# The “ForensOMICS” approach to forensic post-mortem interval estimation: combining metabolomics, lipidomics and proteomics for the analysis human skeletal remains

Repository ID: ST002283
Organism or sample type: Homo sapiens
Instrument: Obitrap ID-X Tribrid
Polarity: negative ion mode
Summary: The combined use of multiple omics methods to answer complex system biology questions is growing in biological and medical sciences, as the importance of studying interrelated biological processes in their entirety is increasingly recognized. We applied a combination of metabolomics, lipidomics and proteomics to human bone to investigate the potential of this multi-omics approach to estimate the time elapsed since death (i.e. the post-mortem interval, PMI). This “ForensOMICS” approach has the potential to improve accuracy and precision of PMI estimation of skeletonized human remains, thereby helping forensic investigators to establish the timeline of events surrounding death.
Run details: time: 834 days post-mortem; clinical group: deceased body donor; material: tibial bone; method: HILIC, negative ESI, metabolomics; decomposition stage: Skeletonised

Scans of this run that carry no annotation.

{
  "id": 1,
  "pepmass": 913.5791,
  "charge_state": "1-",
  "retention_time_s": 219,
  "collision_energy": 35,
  "mz": [192.0035,231.1734,248.1060,257.1528,266.0445,277.1788,343.2605,371.8283,591.2150,605.3792,700.5861,709.4156,828.0715,913.5784],
  "ab": [3,3,3,26,3,5,3,3,3,12,4,3,4,100]
}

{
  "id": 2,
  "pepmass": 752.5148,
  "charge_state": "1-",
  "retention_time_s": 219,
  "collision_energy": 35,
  "mz": [160.8074,193.1270,194.8898,201.0838,210.8144,219.2677,247.0834,287.1110,293.3279,293.8186,459.1914,630.3698,666.0310,752.5200],
  "ab": [24,24,23,29,24,25,31,26,30,30,28,29,34,100]
}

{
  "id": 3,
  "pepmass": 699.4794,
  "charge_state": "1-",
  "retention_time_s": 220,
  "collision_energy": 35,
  "mz": [89.1213,113.0316,115.9207,168.1143,203.7671,411.2612,420.3256,420.3603,438.3715,468.3817,495.4223,663.5085,699.4857],
  "ab": [7,7,10,9,7,12,6,26,33,12,6,100,63]
}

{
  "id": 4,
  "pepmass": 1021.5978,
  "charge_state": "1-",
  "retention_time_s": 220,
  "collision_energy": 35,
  "mz": [174.0292,174.0379,258.1429,289.3116,302.2391,373.9331,418.8354,502.3744,539.5200,541.6910,684.3019,712.2875,722.4200,975.5939],
  "ab": [5,5,7,7,6,8,7,6,7,8,21,8,7,100]
}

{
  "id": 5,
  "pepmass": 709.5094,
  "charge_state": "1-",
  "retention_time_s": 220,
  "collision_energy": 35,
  "mz": [111.8816,158.9756,178.8424,186.1250,232.1987,255.7672,299.2551,373.3146,420.3584,421.3644,439.3752,469.3842,502.8389,664.5121],
  "ab": [7,7,6,7,6,6,6,6,8,19,21,10,7,100]
}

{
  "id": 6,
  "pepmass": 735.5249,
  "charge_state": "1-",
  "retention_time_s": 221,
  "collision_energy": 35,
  "mz": [130.0864,168.1127,186.1234,218.9558,432.3564,446.3727,450.3676,464.3839,480.3771,494.3905,529.5513,566.0543,689.4504,689.5184],
  "ab": [5,3,4,3,16,13,18,11,12,4,3,3,5,100]
}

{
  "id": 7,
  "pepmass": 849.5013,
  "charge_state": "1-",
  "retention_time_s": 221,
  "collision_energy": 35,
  "mz": [94.8946,100.9329,115.9200,120.0640,158.9745,173.9227,176.8191,220.8149,396.2040,458.0521,589.8992],
  "ab": [7,46,34,10,100,13,13,15,17,16,16]
}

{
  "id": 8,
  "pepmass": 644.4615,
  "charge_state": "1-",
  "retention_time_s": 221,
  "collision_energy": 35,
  "mz": [137.0868,168.9860,211.9060,255.1324,432.8544,488.8752,508.3213,598.3779,598.4564,608.0859,644.4623],
  "ab": [16,18,16,17,21,16,15,30,72,16,100]
}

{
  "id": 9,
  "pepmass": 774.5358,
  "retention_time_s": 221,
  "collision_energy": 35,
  "mz": [92.9063,100.9328,108.9262,115.9201,122.8889,124.8686,152.9749,171.1755,203.0501,265.1720,575.7368,689.5195,696.6993],
  "ab": [31,55,38,51,49,44,49,52,59,60,61,100,73]
}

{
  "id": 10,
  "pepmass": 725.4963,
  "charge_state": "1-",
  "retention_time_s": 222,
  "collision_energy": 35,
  "mz": [112.9856,130.9471,180.1726,272.7831,432.3598,436.3681,446.3741,464.3877,480.3865,495.4979,519.8945,679.5208,689.5248,725.5021],
  "ab": [10,8,7,9,18,8,19,23,9,10,8,15,100,52]
}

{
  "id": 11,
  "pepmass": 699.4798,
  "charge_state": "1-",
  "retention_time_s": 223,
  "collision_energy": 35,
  "mz": [101.1026,102.0975,135.0374,376.8442,420.3598,438.3727,509.8754,663.5089,699.4869],
  "ab": [18,18,17,19,57,24,20,100,66]
}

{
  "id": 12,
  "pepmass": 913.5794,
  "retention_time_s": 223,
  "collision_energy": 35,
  "mz": [115.0313,134.8835,152.0512,198.0881,257.1526,293.7482,363.3759,537.3323,605.3827,743.7706,913.5797],
  "ab": [6,6,7,8,15,8,8,9,12,9,100]
}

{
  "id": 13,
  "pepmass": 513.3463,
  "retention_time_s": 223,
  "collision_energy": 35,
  "mz": [103.9508,104.9532,116.0496,131.1097,148.8140,181.0852,276.1477,303.7359,363.4135,368.2943,433.2206,495.3358,513.3466],
  "ab": [10,9,25,8,9,9,11,9,9,30,10,20,100]
}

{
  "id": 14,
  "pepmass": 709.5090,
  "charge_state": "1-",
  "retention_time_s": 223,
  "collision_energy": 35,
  "mz": [95.0056,118.9010,122.8411,312.9702,439.3737,469.3860,585.6426,608.9385,664.5122,687.2649],
  "ab": [24,23,27,20,24,24,28,24,100,28]
}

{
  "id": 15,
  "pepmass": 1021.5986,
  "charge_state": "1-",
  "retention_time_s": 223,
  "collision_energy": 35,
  "mz": [162.0549,191.1975,255.1603,281.2766,284.9085,287.9349,440.3580,511.2551,684.2999,784.2983,970.2457,975.5925],
  "ab": [5,6,7,6,5,5,7,6,16,7,8,100]
}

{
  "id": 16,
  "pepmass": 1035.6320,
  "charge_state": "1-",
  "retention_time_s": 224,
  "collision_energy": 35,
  "mz": [122.8443,126.0842,161.9180,164.9624,239.7778,349.9326,495.9378,672.7737,945.5996,989.6243],
  "ab": [16,10,12,12,15,14,17,18,38,100]
}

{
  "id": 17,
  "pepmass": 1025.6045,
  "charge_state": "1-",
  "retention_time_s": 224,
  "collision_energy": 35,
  "mz": [196.2008,228.1126,245.1298,251.1767,369.9141,408.4119,418.2075,444.3303,611.7880,619.3000,692.7153,945.6022,989.6279,1025.6044],
  "ab": [4,4,4,5,5,5,7,5,5,4,5,37,100,5]
}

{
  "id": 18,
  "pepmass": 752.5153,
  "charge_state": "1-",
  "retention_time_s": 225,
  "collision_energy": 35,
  "mz": [95.1293,98.0043,109.0980,122.8818,122.8871,123.8937,149.9850,283.0148,446.4317,467.3326,507.1332,536.6056,716.5375,752.5178],
  "ab": [33,33,36,36,43,44,49,55,63,58,69,69,91,100]
}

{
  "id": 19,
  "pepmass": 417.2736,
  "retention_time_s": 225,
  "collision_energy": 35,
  "mz": [80.0995,255.8707,256.0884,340.3635],
  "ab": [85,100,83,89]
}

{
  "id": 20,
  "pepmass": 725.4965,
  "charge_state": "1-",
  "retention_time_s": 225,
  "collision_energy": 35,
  "mz": [132.9676,145.9646,149.1106,217.0640,300.8351,351.9210,373.0950,446.3765,464.3880,601.5464,626.2606,679.5235,689.5242,725.5009],
  "ab": [11,13,11,12,14,14,12,28,34,13,13,17,100,57]
}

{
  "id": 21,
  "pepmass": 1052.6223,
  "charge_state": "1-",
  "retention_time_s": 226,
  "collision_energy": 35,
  "mz": [120.9662,155.9290,165.1833,185.7770,627.2120,672.2559,972.6204,989.6295,1016.6479],
  "ab": [17,22,19,22,26,29,38,100,98]
}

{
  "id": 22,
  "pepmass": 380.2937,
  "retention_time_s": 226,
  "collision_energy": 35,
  "mz": [116.0499,128.8354,131.1607,145.1926,170.0600,248.0951,297.0931,306.8658,345.2387,380.2939],
  "ab": [1,1,2,1,2,1,2,2,2,100]
}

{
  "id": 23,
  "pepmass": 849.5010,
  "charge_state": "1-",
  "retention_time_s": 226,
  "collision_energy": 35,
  "mz": [100.9329,115.9202,158.9745,172.0989,174.1174,177.9159,245.2026,264.9753,380.2249,832.4388],
  "ab": [100,49,99,55,53,58,59,55,67,58]
}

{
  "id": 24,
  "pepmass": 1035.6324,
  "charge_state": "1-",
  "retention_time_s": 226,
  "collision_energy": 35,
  "mz": [113.0295,197.2066,214.1189,275.0139,296.7137,343.6838,398.4471,406.3734,524.6854,536.2498,736.5690,927.5835,945.6024,989.6252],
  "ab": [4,5,8,6,5,6,6,5,5,6,6,7,33,100]
}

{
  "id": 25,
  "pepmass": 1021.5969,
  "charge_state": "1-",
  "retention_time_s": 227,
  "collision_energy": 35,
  "mz": [125.0480,135.0454,162.0549,258.1420,365.1605,413.6606,440.1762,487.0342,518.6161,528.3769,554.2368,625.7896,947.2863,975.5912],
  "ab": [3,3,4,4,7,4,4,4,4,7,4,4,5,100]
}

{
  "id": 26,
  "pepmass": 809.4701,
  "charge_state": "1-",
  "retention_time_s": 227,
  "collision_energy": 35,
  "mz": [100.9329,112.9678,115.9199,134.9059,158.9744,246.9616,305.7851,366.7912,401.0115,419.2082,518.3373,548.5189,597.9331,618.2482],
  "ab": [80,7,54,7,100,9,10,8,10,11,10,11,9,10]
}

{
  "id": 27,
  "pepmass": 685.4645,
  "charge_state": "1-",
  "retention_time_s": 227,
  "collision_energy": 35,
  "mz": [125.9735,130.0863,168.1129,186.1234,272.9958,282.2784,351.2984,383.2270,434.3724,452.3829,482.3935,507.3190,649.4873,685.4636],
  "ab": [3,11,6,6,3,6,4,8,34,46,16,3,100,58]
}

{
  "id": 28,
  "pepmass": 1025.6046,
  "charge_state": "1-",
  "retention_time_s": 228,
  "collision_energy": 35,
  "mz": [101.0795,105.9463,122.8634,271.3029,279.0662,418.2080,432.9905,536.2485,677.3281,858.8834,945.6022,989.6281],
  "ab": [2,2,2,3,4,9,4,7,12,4,36,100]
}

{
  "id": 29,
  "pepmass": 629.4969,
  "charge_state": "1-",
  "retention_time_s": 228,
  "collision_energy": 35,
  "mz": [152.9470,158.9749,178.0573,200.9360,230.0730,231.0730,318.7727,439.4128,546.1069,629.4971],
  "ab": [1,1,1,1,1,1,1,5,1,100]
}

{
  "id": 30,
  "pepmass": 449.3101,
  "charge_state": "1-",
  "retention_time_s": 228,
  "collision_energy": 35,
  "mz": [67.9801,70.9883,77.0396,185.8587,295.9124,302.7858,337.3458,383.3510,407.3506],
  "ab": [19,16,17,18,17,17,38,100,33]
}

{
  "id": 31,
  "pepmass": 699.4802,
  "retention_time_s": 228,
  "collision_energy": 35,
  "mz": [92.8729,308.0888,399.8160,558.0056,663.5085,681.5775,699.4864],
  "ab": [73,81,73,67,100,80,87]
}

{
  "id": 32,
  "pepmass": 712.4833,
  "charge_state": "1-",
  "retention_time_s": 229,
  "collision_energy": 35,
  "mz": [141.9147,566.9372,596.1537,636.6507,649.4918,712.4871],
  "ab": [27,28,32,35,67,100]
}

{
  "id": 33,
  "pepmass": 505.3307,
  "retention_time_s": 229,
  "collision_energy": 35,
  "mz": [97.1171,132.8757,168.1138,334.8325,404.9243,415.8048,459.3251,469.3217],
  "ab": [6,7,7,6,7,7,100,14]
}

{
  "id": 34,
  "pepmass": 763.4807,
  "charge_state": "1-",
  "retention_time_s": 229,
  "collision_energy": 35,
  "mz": [110.8939,112.9848,134.9574,135.8362,191.8984,371.2055,562.1818,595.3820,627.5181,678.5237,717.5525],
  "ab": [4,100,4,4,5,5,7,6,31,11,11]
}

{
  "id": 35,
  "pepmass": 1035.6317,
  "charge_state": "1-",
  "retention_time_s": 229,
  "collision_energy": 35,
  "mz": [210.9956,246.8039,289.9510,318.8476,357.8542,418.2102,549.9523,684.1610,752.6718,945.5989,989.6234],
  "ab": [9,10,11,9,14,12,11,10,13,26,100]
}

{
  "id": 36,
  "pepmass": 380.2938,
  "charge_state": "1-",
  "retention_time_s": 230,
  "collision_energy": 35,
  "mz": [116.0498,143.0365,157.0522,170.0601,174.9547,226.1221,244.0083,380.2939],
  "ab": [1,1,1,2,1,1,1,100]
}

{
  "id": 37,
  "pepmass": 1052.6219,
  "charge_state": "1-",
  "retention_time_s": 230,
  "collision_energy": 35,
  "mz": [128.8760,129.8696,160.0262,349.4189,433.1954,578.2645,972.6169,989.6273,1006.6058,1016.6455],
  "ab": [15,16,16,25,23,21,44,44,42,100]
}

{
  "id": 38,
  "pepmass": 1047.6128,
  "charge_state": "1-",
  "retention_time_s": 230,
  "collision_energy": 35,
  "mz": [219.2503,335.0591,342.7741,377.8362,525.1711,560.3044,669.4355,711.4849,806.6587,817.0750,946.9869,952.0746,1001.6089,1019.5886],
  "ab": [8,8,9,7,9,8,8,8,10,8,9,8,100,10]
}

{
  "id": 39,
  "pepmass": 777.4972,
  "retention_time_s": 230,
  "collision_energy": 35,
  "mz": [93.0141,99.9162,112.9847,116.0302,120.9661,122.9665,123.9993,126.9499,150.1815,153.1591,455.5417,456.1214,523.3843,724.5265],
  "ab": [10,12,100,13,16,15,17,14,18,15,24,20,22,21]
}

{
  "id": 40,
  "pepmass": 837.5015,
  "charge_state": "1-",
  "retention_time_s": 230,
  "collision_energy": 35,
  "mz": [100.9329,110.0106,115.9202,158.9744,237.2383,249.9198,254.2689,341.7729,415.1422,612.2122],
  "ab": [73,11,37,100,17,18,17,17,18,17]
}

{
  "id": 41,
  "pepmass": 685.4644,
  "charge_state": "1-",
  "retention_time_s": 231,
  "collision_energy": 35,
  "mz": [112.9848,130.0863,168.1129,186.1232,201.1229,270.2168,282.2786,351.2991,383.2277,434.3724,452.3830,482.3937,649.4875,685.4638],
  "ab": [3,6,8,4,3,3,5,3,6,35,38,18,100,57]
}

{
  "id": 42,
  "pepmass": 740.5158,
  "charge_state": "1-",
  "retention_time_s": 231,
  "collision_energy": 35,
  "mz": [92.0021,154.0228,381.2258,527.1970,651.2853,740.5123],
  "ab": [20,29,44,38,42,100]
}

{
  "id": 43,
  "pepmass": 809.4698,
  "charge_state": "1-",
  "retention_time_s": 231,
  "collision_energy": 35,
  "mz": [96.9833,99.9250,100.9329,102.0131,103.0500,115.9199,138.8774,158.9744,176.1787,181.1346,186.9371,393.4542,432.9680,441.7867],
  "ab": [4,4,90,4,4,42,5,100,5,6,6,6,6,6]
}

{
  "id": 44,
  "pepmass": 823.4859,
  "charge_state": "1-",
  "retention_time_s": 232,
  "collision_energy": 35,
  "mz": [100.9329,115.9199,158.9744,162.0159,228.2882,271.9756,293.1260,364.8223,482.7159,547.9118,619.4786],
  "ab": [79,41,100,8,6,6,7,6,7,8,13]
}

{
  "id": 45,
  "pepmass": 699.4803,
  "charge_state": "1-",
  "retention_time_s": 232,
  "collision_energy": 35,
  "mz": [91.8979,116.0719,168.1145,186.1252,282.2807,284.2336,351.3028,397.2462,434.3758,452.3867,482.3975,504.7860,663.5091,699.4858],
  "ab": [2,8,6,7,3,3,4,7,28,34,9,2,100,62]
}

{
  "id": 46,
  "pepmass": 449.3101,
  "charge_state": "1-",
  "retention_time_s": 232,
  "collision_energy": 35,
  "mz": [108.9511,175.1526,337.3461,383.3511],
  "ab": [8,8,44,100]
}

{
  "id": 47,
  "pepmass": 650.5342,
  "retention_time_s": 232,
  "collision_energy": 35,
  "mz": [90.0648,90.9637,143.0530,146.9616,175.1781,316.0665,342.4238,386.2376,446.1059,453.3823,462.6510,590.4757,650.5359],
  "ab": [8,9,9,9,9,8,9,10,8,8,9,26,100]
}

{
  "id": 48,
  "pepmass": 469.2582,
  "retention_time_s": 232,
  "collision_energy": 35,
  "mz": [91.8784,101.9790,112.9850,116.0500,168.1968,315.0604,329.7867,333.0718,352.2621,423.1205],
  "ab": [37,37,90,54,35,58,42,89,56,100]
}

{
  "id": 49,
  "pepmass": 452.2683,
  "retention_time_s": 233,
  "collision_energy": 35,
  "mz": [122.9677,136.1114,225.0906,338.3501,349.8173,384.3545,387.2301],
  "ab": [22,22,19,34,19,100,25]
}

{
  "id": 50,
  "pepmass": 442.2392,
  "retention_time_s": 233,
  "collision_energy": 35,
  "mz": [68.2689,81.8465,84.2368,89.4996,98.2252,162.3159,173.4007,173.4101,174.5737,187.8079,204.5096,324.4103,410.9971,425.5628],
  "ab": [24,23,22,23,22,25,73,100,25,26,21,23,29,25]
}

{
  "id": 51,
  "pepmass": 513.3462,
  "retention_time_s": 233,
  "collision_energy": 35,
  "mz": [116.0497,132.0445,144.0444,146.0600,368.2941,396.2580,396.2888,513.3469],
  "ab": [44,14,4,4,7,2,100,80]
}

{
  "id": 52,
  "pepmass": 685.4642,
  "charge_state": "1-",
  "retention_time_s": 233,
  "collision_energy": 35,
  "mz": [112.9850,130.0865,168.1135,186.1238,188.9663,270.2170,282.2778,406.2042,434.3722,452.3834,482.3935,639.5692,649.4879,685.4644],
  "ab": [7,9,7,8,7,7,6,6,45,50,24,6,100,76]
}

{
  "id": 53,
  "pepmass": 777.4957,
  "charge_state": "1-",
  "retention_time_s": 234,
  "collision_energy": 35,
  "mz": [89.0340,97.9607,111.9245,112.9848,124.0979,179.0432,231.8952,263.2303,455.9443,491.0847,577.5406],
  "ab": [5,4,8,100,8,10,8,11,12,11,11]
}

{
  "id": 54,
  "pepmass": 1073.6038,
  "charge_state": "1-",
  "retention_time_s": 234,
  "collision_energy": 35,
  "mz": [135.9061,276.9850,281.2423,536.2482,572.1783,689.5204,725.3246,993.5974,1026.8866,1037.6282],
  "ab": [6,7,8,12,11,13,8,38,9,100]
}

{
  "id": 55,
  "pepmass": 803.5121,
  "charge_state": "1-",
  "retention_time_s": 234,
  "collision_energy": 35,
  "mz": [89.1148,112.9847,139.0060,150.9816,155.8461,167.7986,171.9448,216.2113,227.8046,442.0573,457.8162,462.4043,553.5840,588.6088],
  "ab": [7,100,28,11,11,17,12,12,14,12,12,13,19,13]
}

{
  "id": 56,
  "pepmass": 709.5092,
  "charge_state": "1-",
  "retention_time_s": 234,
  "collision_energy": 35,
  "mz": [116.0718,168.1144,171.1505,186.1250,282.2805,284.2347,351.3021,397.2464,434.3760,452.3868,482.3976,663.4427,663.5088],
  "ab": [7,6,2,4,4,3,3,5,30,26,11,3,100]
}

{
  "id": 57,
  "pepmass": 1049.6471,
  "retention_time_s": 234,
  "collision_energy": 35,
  "mz": [101.1350,109.9904,115.8822,149.1847,161.0662,168.1541,196.8127,394.7439,660.8411,954.4055,959.6162,1003.6414],
  "ab": [6,5,6,7,7,9,9,11,11,11,30,100]
}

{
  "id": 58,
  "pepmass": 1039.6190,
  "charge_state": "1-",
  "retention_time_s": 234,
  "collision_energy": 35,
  "mz": [214.1187,227.9345,356.7475,418.2074,421.3634,550.2653,691.3409,767.8757,779.8783,807.2811,959.6169,993.6192,1001.6196,1003.6427],
  "ab": [5,4,5,13,5,9,13,5,5,5,29,21,6,100]
}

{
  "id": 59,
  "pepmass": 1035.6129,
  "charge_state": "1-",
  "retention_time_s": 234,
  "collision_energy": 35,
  "mz": [130.0613,529.3789,554.2400,556.2440,658.4398,659.4416,698.3397,824.5184,862.5565,990.6077,991.6128,1001.6232],
  "ab": [2,2,2,2,3,3,2,3,3,4,100,4]
}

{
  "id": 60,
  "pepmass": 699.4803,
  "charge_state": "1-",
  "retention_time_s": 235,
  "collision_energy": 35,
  "mz": [116.0718,126.0559,168.1143,186.1248,282.2805,284.2346,351.3018,397.2462,434.3760,452.3865,482.3980,514.1340,663.5088,699.4857],
  "ab": [10,2,5,7,4,4,7,9,35,36,8,2,100,66]
}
